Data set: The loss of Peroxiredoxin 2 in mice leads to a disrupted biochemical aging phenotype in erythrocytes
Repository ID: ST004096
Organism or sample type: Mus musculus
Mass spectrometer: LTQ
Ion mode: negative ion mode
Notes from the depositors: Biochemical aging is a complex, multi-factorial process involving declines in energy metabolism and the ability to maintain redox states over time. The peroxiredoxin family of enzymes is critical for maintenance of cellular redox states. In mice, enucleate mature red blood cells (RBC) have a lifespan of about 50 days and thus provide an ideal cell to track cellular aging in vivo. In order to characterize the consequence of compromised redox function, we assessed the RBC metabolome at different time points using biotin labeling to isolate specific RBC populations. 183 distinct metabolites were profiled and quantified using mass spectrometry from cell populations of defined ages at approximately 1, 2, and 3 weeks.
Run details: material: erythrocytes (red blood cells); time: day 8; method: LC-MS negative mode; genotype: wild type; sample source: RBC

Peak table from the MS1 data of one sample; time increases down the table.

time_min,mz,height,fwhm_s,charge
6.34,460.6,5.1e3,5,-
6.34,400.9,3.6e3,6,-
6.34,378.7,3.2e3,10,-
6.34,524.3,3.0e3,3,-
6.34,407.8,2.4e3,6,-
6.34,398.7,2.4e3,5,-
6.34,426.7,2.4e3,3,-
6.34,546.3,2.3e3,3,-
6.34,491.6,2.1e3,2,-
6.34,307.1,1.7e3,2,-
6.34,606.8,1.5e3,2,-
6.34,482.2,1.4e3,3,-
6.34,370.2,1.3e3,4,-
6.34,357.5,1.3e3,3,-
6.34,597.9,1.1e3,3,-
6.35,334.5,7.1e3,5,1
6.35,440.4,5.5e3,9,1
6.35,160.2,4.1e3,7,-
6.35,424.6,2.4e3,2,-
6.35,484.7,1.9e3,4,-
6.35,489.6,1.7e3,2,-
6.35,411.3,1.4e3,4,-
6.35,568.6,1.2e3,4,-
6.35,595.6,1.2e3,3,-
6.35,681.2,1.1e3,2,-
6.35,494.6,1.0e3,5,-
6.35,308.1,9.5e2,2,-
6.36,146.1,1.0e4,14,-
6.36,300.3,5.6e3,9,-
6.36,196.1,3.5e3,2,-
6.36,628.4,3.0e3,1,-
6.36,258.3,3.0e3,3,-
6.36,372.6,2.4e3,8,-
6.36,518.6,1.9e3,2,-
6.36,744.4,1.8e3,6,-
6.36,263.1,1.8e3,5,-
6.36,408.5,1.7e3,3,-
6.36,385.6,1.4e3,5,-
6.36,639.4,1.3e3,2,-
6.36,595.0,1.0e3,4,-
6.36,274.0,7.7e3,3,-
6.36,274.9,4.6e3,6,-
6.36,192.2,4.1e3,7,-
6.36,244.2,3.7e3,6,-
6.36,302.5,3.7e3,3,-
6.36,468.4,2.3e3,2,-
6.36,350.6,2.3e3,5,-
6.36,637.6,2.2e3,2,-
6.36,474.5,2.2e3,3,-
6.36,501.4,1.9e3,5,-
6.36,413.4,1.6e3,2,-
6.36,304.5,1.5e3,6,-
6.36,407.0,1.4e3,2,-
6.36,838.5,1.4e3,5,-
6.36,388.7,1.3e3,5,-
6.36,503.1,1.1e3,7,-
6.37,378.0,2.8e3,5,-
6.37,329.6,2.8e3,6,-
6.37,471.8,2.5e3,4,-
6.37,326.6,2.3e3,2,-
6.37,234.0,2.1e3,3,-
6.37,586.8,1.9e3,2,-
6.37,443.8,1.6e3,8,-
6.37,238.1,1.6e3,9,-
6.37,608.4,1.6e3,3,-
6.37,468.9,1.5e3,6,-
6.37,435.5,1.2e3,3,-
6.37,428.6,1.2e3,2,-
6.37,724.9,1.1e3,3,-
6.37,357.9,1.0e3,4,-
6.37,512.9,1.0e3,3,-
6.38,188.2,5.5e3,18,-
6.38,314.5,3.8e3,6,-
6.38,386.6,2.2e3,4,-
6.38,436.9,2.1e3,3,-
6.38,498.6,1.8e3,3,-
6.38,500.4,1.6e3,3,-
6.38,478.7,1.5e3,5,-
6.38,347.3,1.5e3,3,-
6.38,535.6,1.5e3,3,-
6.38,732.3,1.4e3,3,-
6.38,493.4,1.3e3,2,-
6.38,579.5,1.3e3,4,-
6.38,524.0,1.2e3,2,-
6.38,438.3,1.0e3,3,-
6.38,176.2,3.5e3,9,-
6.38,270.4,3.0e3,7,-
6.38,441.8,2.3e3,2,-
6.38,361.0,1.3e3,4,-
6.38,490.7,1.2e3,3,-
6.38,497.7,1.2e3,3,-
6.38,641.7,1.1e3,2,-
6.39,228.3,9.4e3,11,-
6.39,363.5,2.7e3,4,-
6.39,406.7,2.7e3,3,-
6.39,260.0,2.5e3,11,-
6.39,236.3,2.2e3,10,-
6.39,482.6,1.8e3,4,-
6.39,533.0,1.6e3,2,-
6.39,462.3,1.5e3,3,-
6.39,515.6,1.5e3,3,-
6.39,355.3,1.0e3,3,-
6.39,526.4,9.9e2,6,-
6.40,204.2,3.4e3,13,-
6.40,226.2,2.8e3,8,-
6.40,479.5,2.2e3,3,-
6.40,374.7,1.8e3,2,-
6.40,234.3,1.8e3,3,-
6.40,344.9,1.7e3,6,-
6.40,323.0,1.5e3,3,-
6.40,458.6,1.4e3,3,-
6.40,358.8,1.4e3,3,-
6.40,414.5,1.3e3,3,-
6.40,305.1,1.1e3,4,-
6.40,404.4,1.0e3,3,-
6.40,513.8,9.9e2,6,-
6.41,191.3,9.8e3,8,-
6.41,511.7,1.9e3,3,-
6.41,460.1,1.8e3,3,-
6.41,457.5,1.4e3,4,-
6.41,337.2,1.4e3,3,-
6.41,343.7,1.3e3,6,-
6.41,370.8,1.2e3,5,-
6.41,373.6,1.2e3,7,-
6.41,427.2,1.1e3,3,-
6.41,437.6,1.1e3,3,-
6.41,321.7,1.1e3,6,-
6.41,389.9,1.0e3,7,-
6.41,338.5,4.3e3,8,-
6.41,244.0,3.2e3,3,-
6.41,265.2,2.9e3,4,-
6.41,273.1,2.8e3,5,-
6.41,224.4,2.5e3,4,-
6.41,460.8,1.9e3,3,-
6.41,448.6,1.5e3,3,-
6.41,503.8,1.2e3,2,-
6.41,434.7,1.1e3,3,-
6.41,519.9,1.1e3,3,-
6.41,680.4,9.7e2,3,-
6.42,156.3,2.6e3,4,-
6.42,455.7,1.9e3,4,-
6.42,419.6,1.8e3,6,-
6.42,380.5,1.7e3,5,-
6.42,430.6,1.3e3,7,-
6.42,368.7,1.2e3,3,-
6.42,574.6,1.1e3,6,-
6.42,343.1,9.6e2,4,-
6.43,364.2,1.0e4,3,1
6.43,251.5,5.0e3,8,-
6.43,216.1,2.4e3,3,-
6.43,442.2,2.0e3,3,-
6.43,337.8,1.8e3,5,-
6.43,575.5,1.6e3,2,-
6.43,345.4,1.3e3,3,-
6.43,394.5,1.2e3,3,-
6.43,292.1,1.2e3,2,-
6.43,522.9,1.2e3,3,-
6.43,443.1,1.0e3,6,-
6.43,524.3,2.1e3,3,1
6.43,268.2,1.7e3,2,-
6.43,238.2,1.5e3,2,-
6.43,444.8,1.5e3,4,-
6.43,532.6,1.5e3,3,-
6.43,408.1,1.5e3,3,-
6.43,542.4,1.4e3,3,-
6.43,294.2,1.2e3,7,-
6.43,534.5,1.1e3,6,-
6.43,459.6,1.1e3,6,-
6.43,715.4,1.1e3,3,-
6.43,435.9,1.1e3,3,-
6.44,208.1,2.4e3,11,-
6.44,399.5,2.1e3,2,-
6.44,353.5,1.8e3,3,-
6.44,354.8,1.3e3,3,-
6.44,489.6,1.1e3,3,-
6.44,357.5,1.1e3,3,-
6.44,380.9,9.8e2,3,-
6.45,327.3,1.5e3,3,-
6.45,546.7,1.2e3,3,-
6.45,468.0,1.1e3,3,-
6.45,411.8,9.9e2,2,-
6.45,575.9,9.7e2,2,-
6.45,431.2,9.6e2,4,-
6.45,336.5,9.5e2,3,-
6.46,309.2,2.1e3,5,-
6.46,417.1,1.7e3,3,-
6.46,559.3,1.4e3,4,-
6.46,450.5,1.3e3,3,-
6.46,428.6,1.2e3,3,-
6.46,426.3,1.1e3,3,-
6.46,445.4,1.1e3,2,-
6.46,551.0,1.1e3,6,-
6.46,581.3,9.6e2,4,-
6.46,289.1,9.5e2,5,-
6.46,460.5,1.2e3,3,-
6.46,381.7,1.1e3,3,-
6.46,476.8,1.1e3,3,-
6.46,367.6,1.0e3,6,-
6.47,494.8,1.5e3,3,-
6.47,432.6,1.2e3,1,-
